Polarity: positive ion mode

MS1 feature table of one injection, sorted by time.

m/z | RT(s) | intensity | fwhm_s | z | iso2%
134.041 | 85 | 9.8e0 | 5 | - | -
130.966 | 86 | 2.2e1 | 3 | - | -
514.124 | 86 | 1.0e1 | 3 | - | -
141.953 | 87 | 4.0e1 | 3 | - | -
431.955 | 88 | 2.3e1 | 6 | - | -
320.137 | 88 | 1.4e1 | 4 | - | -
143.032 | 89 | 6.2e1 | 6 | - | -
123.007 | 89 | 2.8e1 | 3 | - | -
451.970 | 89 | 1.9e1 | 3 | - | -
230.987 | 90 | 5.0e1 | 3 | - | -
439.987 | 90 | 4.7e1 | 3 | - | -
147.026 | 90 | 4.7e1 | 3 | - | -
193.034 | 90 | 2.8e1 | 4 | - | -
433.973 | 90 | 2.3e1 | 3 | - | -
140.011 | 90 | 1.8e1 | 5 | - | -
684.906 | 90 | 9.3e0 | 4 | - | -
215.015 | 90 | 5.7e1 | 4 | - | -
287.979 | 90 | 3.7e1 | 4 | - | -
365.988 | 90 | 3.1e1 | 4 | - | -
104.108 | 91 | 1.2e1 | 4 | - | -
229.153 | 91 | 5.0e1 | 2 | - | -
201.950 | 92 | 3.0e1 | 3 | - | -
346.119 | 92 | 2.2e1 | 2 | - | -
128.950 | 94 | 3.1e1 | 5 | - | -
130.048 | 94 | 6.2e1 | 4 | - | -
153.042 | 94 | 1.6e1 | 3 | - | -
114.969 | 95 | 1.0e1 | 4 | - | -
130.966 | 96 | 3.3e1 | 8 | - | -
211.966 | 96 | 1.6e1 | 5 | - | -
228.968 | 97 | 5.2e1 | 6 | - | -
326.963 | 97 | 9.1e0 | 3 | - | -
381.063 | 97 | 8.1e0 | 6 | - | -
143.959 | 98 | 1.2e1 | 5 | - | -
113.959 | 98 | 2.6e1 | 8 | - | -
292.135 | 99 | 1.0e1 | 6 | - | -
143.952 | 100 | 1.4e1 | 4 | - | -
182.080 | 101 | 1.3e1 | 5 | - | -
203.973 | 101 | 8.1e0 | 3 | - | -
128.950 | 101 | 3.6e1 | 5 | - | -
186.954 | 102 | 1.5e1 | 4 | - | -
124.047 | 103 | 2.0e1 | 3 | - | -
143.962 | 103 | 1.6e1 | 5 | - | -
130.048 | 105 | 2.8e1 | 5 | - | -
385.080 | 105 | 1.6e1 | 3 | - | -
538.134 | 106 | 9.1e0 | 3 | - | -
161.044 | 106 | 8.3e0 | 3 | - | -
323.083 | 108 | 1.6e1 | 5 | - | -
275.992 | 108 | 9.1e0 | 3 | - | -
514.121 | 108 | 3.6e1 | 5 | - | -
117.935 | 108 | 1.5e1 | 5 | - | -
158.961 | 109 | 6.3e1 | 21 | - | -
141.958 | 109 | 5.9e1 | 21 | - | -
128.950 | 109 | 3.4e1 | 11 | - | -
113.034 | 110 | 5.6e1 | 3 | - | -
186.954 | 111 | 1.7e1 | 4 | - | -
361.004 | 113 | 1.4e1 | 5 | - | -
130.048 | 113 | 4.6e1 | 5 | - | -
269.162 | 113 | 2.6e1 | 3 | - | -
346.053 | 114 | 5.0e1 | 3 | - | -
170.040 | 115 | 2.5e1 | 5 | - | -
260.158 | 115 | 1.8e1 | 3 | - | -
142.047 | 116 | 1.6e1 | 3 | - | -
169.012 | 116 | 4.3e1 | 3 | - | -
205.036 | 116 | 4.2e1 | 4 | - | -
145.014 | 117 | 1.0e1 | 4 | - | -
139.019 | 117 | 1.0e1 | 4 | - | -
157.991 | 119 | 8.1e0 | 3 | - | -
141.958 | 119 | 4.9e1 | 16 | - | -
130.967 | 120 | 3.6e1 | 7 | - | -
241.156 | 121 | 2.7e1 | 4 | - | -
133.102 | 122 | 3.9e1 | 3 | - | -
322.090 | 124 | 1.1e1 | 4 | - | -
111.016 | 125 | 1.6e1 | 5 | - | -
112.962 | 128 | 8.1e0 | 7 | - | -
291.079 | 129 | 1.0e1 | 4 | - | -
114.062 | 129 | 8.1e0 | 4 | - | -
130.964 | 130 | 4.6e1 | 11 | - | -
123.049 | 130 | 9.1e0 | 3 | - | -
128.951 | 132 | 4.6e1 | 14 | - | -
221.095 | 132 | 1.4e1 | 3 | - | -
179.068 | 135 | 9.1e0 | 3 | - | -
112.960 | 136 | 1.7e1 | 7 | - | -
115.966 | 137 | 1.4e1 | 4 | - | -
157.999 | 137 | 1.1e1 | 3 | - | -
141.956 | 137 | 4.2e1 | 6 | - | -
538.125 | 138 | 2.2e1 | 3 | - | -
143.955 | 138 | 1.3e1 | 3 | - | -
130.967 | 139 | 3.7e1 | 7 | - | -
186.953 | 139 | 2.8e1 | 10 | - | -
189.122 | 140 | 2.6e1 | 2 | - | -
114.971 | 140 | 1.3e1 | 8 | - | -
179.054 | 142 | 1.4e1 | 4 | - | -
141.958 | 143 | 4.6e1 | 32 | - | -
145.924 | 143 | 1.1e1 | 6 | - | -
182.970 | 144 | 8.1e0 | 4 | - | -
113.964 | 144 | 5.3e1 | 37 | - | -
128.949 | 145 | 5.0e1 | 9 | - | -
158.005 | 145 | 1.6e1 | 5 | - | -
100.506 | 146 | 9.1e0 | 9 | - | -
187.058 | 147 | 1.3e1 | 4 | - | -
111.017 | 148 | 1.7e1 | 15 | - | -
120.083 | 148 | 8.1e0 | 4 | - | -
145.932 | 149 | 1.9e1 | 15 | - | -
185.977 | 151 | 1.0e1 | 3 | - | -
189.957 | 151 | 6.3e1 | 4 | - | -
149.060 | 153 | 3.4e1 | 3 | - | -
131.046 | 154 | 2.6e1 | 4 | - | -
100.504 | 155 | 9.1e0 | 4 | - | -
195.125 | 155 | 8.1e0 | 5 | - | -
137.061 | 156 | 4.3e1 | 3 | - | -
111.016 | 156 | 1.6e1 | 5 | - | -
379.155 | 156 | 1.2e1 | 3 | - | -
745.358 | 156 | 8.1e0 | 4 | - | -
128.951 | 157 | 5.1e1 | 5 | - | -
130.965 | 158 | 4.2e1 | 15 | - | -
114.969 | 158 | 1.7e1 | 6 | - | -
115.963 | 158 | 1.0e1 | 6 | - | -
111.981 | 159 | 1.4e1 | 3 | - | -
110.021 | 159 | 8.1e0 | 3 | - | -
155.034 | 160 | 1.3e1 | 4 | - | -
382.169 | 160 | 1.3e1 | 4 | - | -
217.103 | 160 | 3.2e1 | 2 | - | -
186.958 | 160 | 3.2e1 | 17 | - | -
112.958 | 160 | 1.3e1 | 4 | - | -
112.013 | 160 | 8.3e0 | 6 | - | -
319.035 | 163 | 1.4e1 | 2 | - | -
494.237 | 163 | 1.3e1 | 3 | - | -
169.974 | 163 | 8.1e0 | 6 | - | -
182.972 | 166 | 1.0e1 | 7 | - | -
308.083 | 166 | 2.4e1 | 3 | - | -
158.080 | 166 | 1.5e1 | 5 | - | -
159.967 | 166 | 8.1e0 | 7 | - | -
114.969 | 167 | 1.5e1 | 9 | - | -
115.963 | 167 | 1.2e1 | 3 | - | -
516.221 | 167 | 9.1e0 | 4 | - | -
113.963 | 169 | 5.9e1 | 21 | - | -
130.964 | 169 | 4.4e1 | 2 | - | -
169.978 | 171 | 9.1e0 | 5 | - | -
145.926 | 171 | 1.6e1 | 2 | - | -
143.955 | 171 | 9.4e0 | 4 | - | -
128.950 | 172 | 4.6e1 | 17 | - | -
111.017 | 172 | 2.4e1 | 24 | - | -
158.000 | 172 | 1.2e1 | 8 | - | -
139.983 | 173 | 8.1e0 | 6 | - | -
117.931 | 174 | 1.2e1 | 2 | - | -
100.505 | 174 | 8.1e0 | 10 | - | -
141.959 | 175 | 4.1e1 | 27 | - | -
319.137 | 176 | 5.9e1 | 4 | - | -
350.058 | 176 | 2.2e1 | 2 | - | -
111.987 | 178 | 1.1e1 | 4 | - | -
100.506 | 178 | 9.1e0 | 3 | - | -
182.968 | 179 | 9.1e0 | 4 | - | -
128.949 | 180 | 4.5e1 | 9 | - | -
114.969 | 181 | 9.0e0 | 4 | - | -
145.925 | 184 | 1.2e1 | 8 | - | -
112.953 | 185 | 1.1e1 | 9 | - | -
231.167 | 186 | 3.7e1 | 3 | - | -
229.154 | 186 | 3.2e1 | 6 | - | -
156.967 | 187 | 1.1e1 | 3 | - | -
143.956 | 187 | 9.7e0 | 6 | - | -
757.172 | 187 | 2.1e1 | 2 | - | -
100.509 | 187 | 1.3e1 | 5 | - | -
111.975 | 187 | 1.1e1 | 6 | - | -
229.149 | 188 | 2.7e1 | 4 | - | -
111.015 | 189 | 1.9e1 | 5 | - | -
157.999 | 189 | 1.4e1 | 9 | - | -
128.951 | 190 | 5.5e1 | 20 | - | -
100.506 | 190 | 1.2e1 | 13 | - | -
159.968 | 190 | 1.0e1 | 4 | - | -
117.935 | 190 | 1.0e1 | 4 | - | -
111.985 | 191 | 1.4e1 | 4 | - | -
115.961 | 192 | 1.5e1 | 13 | - | -
115.965 | 193 | 1.5e1 | 4 | - | -
249.072 | 194 | 1.4e1 | 6 | - | -
139.981 | 195 | 9.2e0 | 3 | - | -
743.197 | 196 | 1.1e1 | 4 | - | -
145.931 | 198 | 1.5e1 | 7 | - | -
169.970 | 199 | 1.1e1 | 5 | - | -
130.965 | 199 | 5.8e1 | 42 | - | -
156.970 | 199 | 9.1e0 | 5 | - | -
102.012 | 200 | 9.1e0 | 7 | - | -
186.955 | 201 | 3.5e1 | 10 | - | -
117.935 | 201 | 1.3e1 | 4 | - | -
110.020 | 201 | 1.1e1 | 11 | - | -
128.951 | 203 | 3.5e1 | 4 | - | -
111.984 | 203 | 1.1e1 | 6 | - | -
115.964 | 204 | 1.6e1 | 15 | - | -
110.014 | 204 | 1.1e1 | 6 | - | -
169.988 | 205 | 8.1e0 | 6 | - | -
113.963 | 206 | 6.0e1 | 41 | - | -
111.019 | 206 | 2.8e1 | 27 | - | -
147.043 | 208 | 2.6e1 | 5 | - | -
143.947 | 208 | 9.8e0 | 3 | - | -
112.957 | 209 | 1.4e1 | 8 | - | -
117.930 | 209 | 9.1e0 | 5 | - | -
693.083 | 209 | 1.8e1 | 4 | - | -
110.014 | 210 | 1.2e1 | 10 | - | -
128.949 | 211 | 4.4e1 | 5 | - | -
611.158 | 211 | 3.9e1 | 3 | - | -
159.961 | 211 | 1.0e1 | 8 | - | -
